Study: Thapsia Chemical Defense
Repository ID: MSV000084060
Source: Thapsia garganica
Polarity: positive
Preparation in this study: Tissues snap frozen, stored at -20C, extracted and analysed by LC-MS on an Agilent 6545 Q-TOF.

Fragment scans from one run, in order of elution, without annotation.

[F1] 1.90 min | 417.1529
idx|Ion m/z|rel. int.
1|111.0409|2.4
2|135.0027|2.2
3|204.0381|14.6
4|205.0468|4.4
5|248.0268|2.8
6|249.0369|100.0
7|249.1138|2.2
8|330.1068|23.5
9|385.1248|29.6
10|385.1986|2.8
11|386.1337|3.7
12|389.6904|3.1
13|399.1370|4.8
14|417.1519|82.1

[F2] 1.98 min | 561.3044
idx|Ion m/z|rel. int.
1|105.0689|6.6
2|137.0575|3.8
3|145.1016|2.3
4|199.2028|2.3
5|205.0477|6.6
6|211.0715|7.4
7|213.1261|4.1
8|217.0459|12.7
9|225.1121|5.6
10|263.1625|2.6
11|265.0867|5.9
12|293.1910|2.4
13|367.2457|100.0
14|367.3380|2.7
15|367.8023|4.1
16|368.2485|9.8
17|368.4256|4.8
18|543.3342|3.2
19|561.3032|16.4

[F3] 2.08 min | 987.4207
idx|Ion m/z|rel. int.
1|385.1619|15.6
2|445.1822|4.6
3|505.2043|100.0
4|506.2086|3.6
5|987.4192|87.5

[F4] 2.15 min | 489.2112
idx|Ion m/z|rel. int.
1|83.0103|16.8
2|125.0572|70.4
3|142.0783|2.2
4|157.1001|12.8
5|179.0829|43.2
6|239.1034|5.4
7|249.0888|51.4
8|250.0933|3.4
9|267.0985|13.1
10|281.1506|6.4
11|341.1722|100.0
12|369.1665|11.8
13|389.1888|2.2
14|429.1855|6.2
15|489.2090|14.4

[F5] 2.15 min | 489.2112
idx|Ion m/z|rel. int.
1|83.0097|48.0
2|110.0696|3.5
3|111.0049|9.7
4|122.0296|3.1
5|125.0571|95.4
6|125.1141|3.1
7|131.0860|3.5
8|142.0779|5.0
9|147.0440|2.9
10|157.1010|82.4
11|179.0827|21.5
12|199.0733|2.9
13|215.1024|3.9
14|239.1008|4.5
15|245.1180|2.9
16|249.0887|100.0
17|267.0986|5.9
18|281.1496|5.5
19|289.2192|3.1
20|309.1098|3.5
21|341.1711|10.4
22|346.1748|4.0
23|357.1665|4.7
24|361.1927|3.5
25|369.1657|6.3
26|389.1947|4.3
27|457.1873|3.2
28|489.2126|6.3

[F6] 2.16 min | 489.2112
idx|Ion m/z|rel. int.
1|83.0099|5.2
2|89.1073|3.0
3|122.0591|2.4
4|129.0686|7.3
5|133.0995|2.8
6|141.0683|10.6
7|142.0776|71.1
8|142.1141|3.1
9|143.0797|4.3
10|157.1004|100.0
11|157.1469|3.1
12|158.1044|7.2
13|159.0794|2.8
14|163.1478|3.3
15|191.0300|6.5
16|215.0677|4.9
17|227.1101|4.6
18|304.0951|4.6
19|315.1534|3.0
20|331.1527|4.3
21|357.1642|3.2
22|384.2117|4.0
23|428.2107|2.4

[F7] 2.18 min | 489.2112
idx|Ion m/z|rel. int.
1|83.0105|16.3
2|84.0141|3.8
3|111.0048|2.7
4|125.0569|76.6
5|125.0988|3.0
6|142.0774|6.8
7|157.0999|10.0
8|158.1047|2.8
9|179.0829|42.7
10|199.1099|2.5
11|223.1073|3.5
12|239.1015|3.0
13|249.0887|53.3
14|267.0997|18.4
15|274.1173|2.6
16|276.0961|2.5
17|281.1504|11.4
18|287.0829|4.0
19|325.1450|2.8
20|341.1725|100.0
21|341.2657|2.9
22|342.1742|8.4
23|369.1667|7.2
24|389.2419|2.9
25|414.1644|3.3
26|429.1885|5.8
27|471.3036|3.3
28|489.2070|24.9

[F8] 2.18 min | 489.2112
idx|Ion m/z|rel. int.
1|83.0095|33.2
2|117.0713|9.5
3|125.0572|83.6
4|142.0763|5.3
5|157.1015|84.9
6|158.1030|6.8
7|159.0778|8.8
8|179.0834|61.5
9|203.0309|4.9
10|239.1060|11.2
11|243.0970|5.8
12|246.0791|7.2
13|249.0886|100.0
14|255.1394|8.8
15|271.0943|5.3
16|301.0885|6.1
17|316.1302|8.8
18|336.1683|9.2
19|341.1743|19.3
20|345.1342|6.1
21|346.1746|9.9
22|357.1688|9.3
23|359.1516|6.0
24|401.1586|10.8
25|429.1859|13.0
26|457.1891|6.2
27|461.2508|12.5
28|489.2062|15.4

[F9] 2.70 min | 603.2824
idx|Ion m/z|rel. int.
1|83.0494|10.8
2|173.0951|8.2
3|213.0898|14.5
4|231.1004|13.3
5|237.0867|8.7
6|249.1101|6.0
7|253.0814|25.1
8|259.0922|8.5
9|277.1042|12.9
10|295.1301|8.0
11|297.1077|6.9
12|313.1406|7.9
13|339.1553|11.1
14|341.0972|5.9
15|383.1440|14.3
16|401.1573|18.4
17|402.1612|7.0
18|403.1731|5.7
19|409.2561|5.7
20|423.2702|21.8
21|441.2817|10.5
22|443.1663|35.5
23|483.1974|13.7
24|503.1886|11.5
25|503.2234|32.2
26|543.2205|32.9
27|543.2939|8.7
28|603.2767|100.0

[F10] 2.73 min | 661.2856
idx|Ion m/z|rel. int.
1|161.0959|3.1
2|189.0896|2.2
3|295.1286|3.9
4|313.1411|2.5
5|383.1462|6.6
6|401.1580|3.6
7|441.2246|3.3
8|485.2138|15.6
9|545.2361|100.0
10|545.3521|3.1
11|546.2391|3.9
12|661.2833|29.6

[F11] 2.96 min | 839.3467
idx|Ion m/z|rel. int.
1|43.0170|4.8
2|43.0534|3.8
3|57.0694|15.7
4|83.0486|4.0
5|85.0645|37.2
6|113.0589|6.4
7|139.0359|55.0
8|191.0696|11.4
9|205.0850|3.1
10|207.0644|6.5
11|209.0799|18.5
12|217.0858|3.5
13|219.1009|18.6
14|233.0794|3.6
15|233.1158|7.8
16|235.0592|16.3
17|235.0950|6.5
18|247.0955|10.0
19|261.1111|17.9
20|263.0904|10.1
21|289.1050|9.7
22|293.1376|24.6
23|307.1165|9.4
24|315.1197|35.2
25|329.0995|100.0
26|329.1873|3.4
27|431.1674|59.7
28|432.1691|3.2

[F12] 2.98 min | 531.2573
idx|Ion m/z|rel. int.
1|83.0096|7.6
2|111.0037|2.8
3|125.0569|44.7
4|157.1007|5.9
5|179.0827|25.2
6|239.1032|2.7
7|249.0883|45.2
8|267.0992|11.7
9|281.1509|9.9
10|341.1720|100.0
11|342.1766|5.2
12|369.1670|13.0
13|429.1873|5.5
14|531.2570|15.9

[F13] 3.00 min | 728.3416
idx|Ion m/z|rel. int.
1|254.1459|2.1
2|341.1729|12.1
3|366.1679|92.4
4|366.3034|2.0
5|367.1692|3.4
6|384.1775|48.4
7|385.1615|100.0
8|385.2341|3.2
9|386.1660|4.1
10|401.1590|4.2
11|684.3452|5.7
12|728.3402|73.6

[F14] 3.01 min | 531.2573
idx|Ion m/z|rel. int.
1|83.0099|26.7
2|111.0048|6.7
3|125.0571|100.0
4|142.0772|2.7
5|157.1012|41.0
6|179.0831|34.1
7|239.1047|2.8
8|249.0883|91.9
9|250.0906|3.4
10|267.0987|7.0
11|281.1508|4.3
12|341.1723|16.5
13|369.1667|8.7
14|429.1890|2.5

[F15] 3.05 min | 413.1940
idx|Ion m/z|rel. int.
1|55.0527|6.3
2|79.0520|13.4
3|82.9795|4.3
4|83.0488|8.7
5|86.0962|4.8
6|95.0827|7.9
7|120.0790|7.8
8|161.1304|2.5
9|248.9361|8.2
10|297.1099|13.9
11|337.6680|1.4
12|339.1570|70.0
13|339.2448|2.5
14|339.6911|2.5
15|339.8784|3.6
16|340.1580|5.0
17|381.1638|8.7
18|395.2754|1.7
19|398.1674|19.1
20|413.1930|100.0

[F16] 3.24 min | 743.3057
idx|Ion m/z|rel. int.
1|297.1819|4.3
2|311.1609|4.3
3|337.1417|14.3
4|341.1724|48.6
5|342.1751|3.7
6|355.1519|52.5
7|356.1539|3.0
8|385.1621|21.5
9|399.1417|100.0
10|400.1447|3.1

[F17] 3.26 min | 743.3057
idx|Ion m/z|rel. int.
1|337.1406|6.0
2|341.1720|5.9
3|355.1504|4.2
4|385.1615|34.0
5|399.1410|100.0
6|400.1447|2.6
7|699.3144|2.7
8|743.3029|93.8

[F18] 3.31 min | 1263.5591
idx|Ion m/z|rel. int.
1|83.0489|4.7
2|293.1148|2.7
3|383.1465|2.9
4|461.2161|2.5
5|483.1989|11.0
6|543.2186|2.0
7|583.2505|11.2
8|643.2723|100.0
9|644.2761|6.4

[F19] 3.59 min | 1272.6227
idx|Ion m/z|rel. int.
1|647.3033|100.0
2|648.3073|93.9
3|649.3106|2.1
4|1272.6200|93.6

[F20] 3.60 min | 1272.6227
idx|Ion m/z|rel. int.
1|295.1313|2.4
2|485.2134|9.6
3|486.2179|4.5
4|545.2359|2.1
5|587.2821|9.1
6|588.2852|12.5
7|647.3034|92.9
8|648.3069|100.0
9|649.3093|4.0

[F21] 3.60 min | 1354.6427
idx|Ion m/z|rel. int.
1|729.3243|79.6
2|729.4554|3.2
3|730.3279|100.0
4|731.3282|3.9
5|1354.6366|10.3

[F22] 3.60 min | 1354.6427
idx|Ion m/z|rel. int.
1|341.1725|22.6
2|342.1764|7.3
3|385.1621|100.0
4|386.1654|44.4
5|641.3422|2.7
6|642.3463|2.5
7|685.3324|7.4
8|686.3361|10.5
9|729.3241|64.8
10|730.3277|80.4
11|730.4573|2.4
12|731.3292|4.4

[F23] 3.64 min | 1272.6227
idx|Ion m/z|rel. int.
1|485.2110|1.9
2|646.2977|2.0
3|647.0605|2.3
4|647.3038|89.1
5|647.8054|2.2
6|648.3066|84.4
7|648.5784|2.0
8|648.6671|3.0
9|648.7039|2.1
10|649.1191|1.8
11|649.3071|6.9
12|649.6091|2.7
13|665.8016|5.1
14|740.4390|1.8
15|767.4905|2.2
16|961.0010|3.5
17|1064.4335|2.4
18|1264.8257|3.8
19|1272.6193|100.0

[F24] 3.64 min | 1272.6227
idx|Ion m/z|rel. int.
1|61.0472|2.9
2|125.0583|6.6
3|190.0919|7.0
4|205.0844|5.9
5|215.1061|4.5
6|238.0916|5.0
7|295.1305|18.0
8|299.0867|2.7
9|339.1591|4.7
10|385.1597|5.9
11|402.1560|4.9
12|464.2280|6.8
13|486.2195|9.4
14|543.1498|2.4
15|545.2365|2.4
16|587.2846|10.8
17|588.2913|10.1
18|647.3004|74.4
19|647.3743|3.8
20|647.7990|4.5
21|647.8212|4.2
22|648.1111|5.9
23|648.3047|100.0
24|648.7814|2.4
25|649.3055|2.8
26|649.3521|2.3
27|776.3464|3.5
28|832.5081|4.9

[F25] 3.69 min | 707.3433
idx|Ion m/z|rel. int.
1|211.1473|5.5
2|239.1431|4.5
3|257.1546|3.5
4|267.1365|2.1
5|271.1697|100.0
6|271.2499|3.3
7|272.1737|2.5
8|285.1490|3.1
9|299.1640|15.0
10|313.1436|40.7
11|317.1748|30.2
12|327.1586|6.9
13|345.1700|58.4
14|346.1733|3.5
15|707.3430|72.8

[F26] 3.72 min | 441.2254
idx|Ion m/z|rel. int.
1|57.0318|2.0
2|191.0319|11.1
3|265.1093|2.1
4|298.1506|5.5
5|304.0909|3.4
6|305.0947|2.0
7|341.1747|2.4
8|413.2302|100.0
9|413.3311|2.3
10|414.2277|5.3
11|441.2248|31.5

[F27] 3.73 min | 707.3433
idx|Ion m/z|rel. int.
1|239.1429|4.2
2|267.1349|2.6
3|271.1326|3.1
4|271.1687|100.0
5|271.2316|3.6
6|285.1497|3.4
7|299.1647|13.2
8|301.1800|5.1
9|313.1438|53.2
10|314.1440|3.0
11|317.1743|32.6
12|327.1582|7.5
13|345.1694|40.3
14|363.1793|2.6
15|707.3425|87.5

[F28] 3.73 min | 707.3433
idx|Ion m/z|rel. int.
1|197.1311|4.3
2|211.1469|12.2
3|239.1420|18.2
4|267.1382|10.5
5|271.1349|3.4
6|271.1691|100.0
7|271.2511|3.2
8|272.1732|4.3
9|285.1467|7.2
10|299.1640|10.8
11|313.1431|53.9
12|317.1740|8.5
13|327.1573|5.0
14|345.1700|7.2
15|707.3486|2.1

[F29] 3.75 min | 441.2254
idx|Ion m/z|rel. int.
1|121.0999|2.4
2|142.0881|3.7
3|146.0290|3.0
4|151.0711|4.0
5|189.0133|2.2
6|189.0878|2.0
7|191.0308|33.0
8|205.0473|8.0
9|227.0683|2.1
10|229.1230|2.4
11|283.1711|3.5
12|298.1531|4.2
13|304.0893|7.7
14|313.1793|2.2
15|323.1603|2.0
16|341.1754|5.6
17|413.2300|100.0
18|413.3044|3.4
19|414.2303|2.1
20|441.2244|45.4

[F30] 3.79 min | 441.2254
idx|Ion m/z|rel. int.
1|96.9376|0.7
2|125.0573|2.5
3|151.1097|2.6
4|191.0310|1.8
5|201.1610|0.8
6|247.1338|2.6
7|291.0851|1.4
8|304.0907|14.0
9|304.1642|0.5
10|305.1008|1.8
11|315.1949|1.5
12|331.2629|1.9
13|362.1823|3.2
14|391.1712|2.8
15|405.2731|1.6
16|413.2289|24.9
17|414.2386|1.9
18|415.1608|0.5
19|423.3055|0.9
20|438.7005|1.7
21|438.7548|0.9
22|438.8744|0.8
23|441.2235|100.0
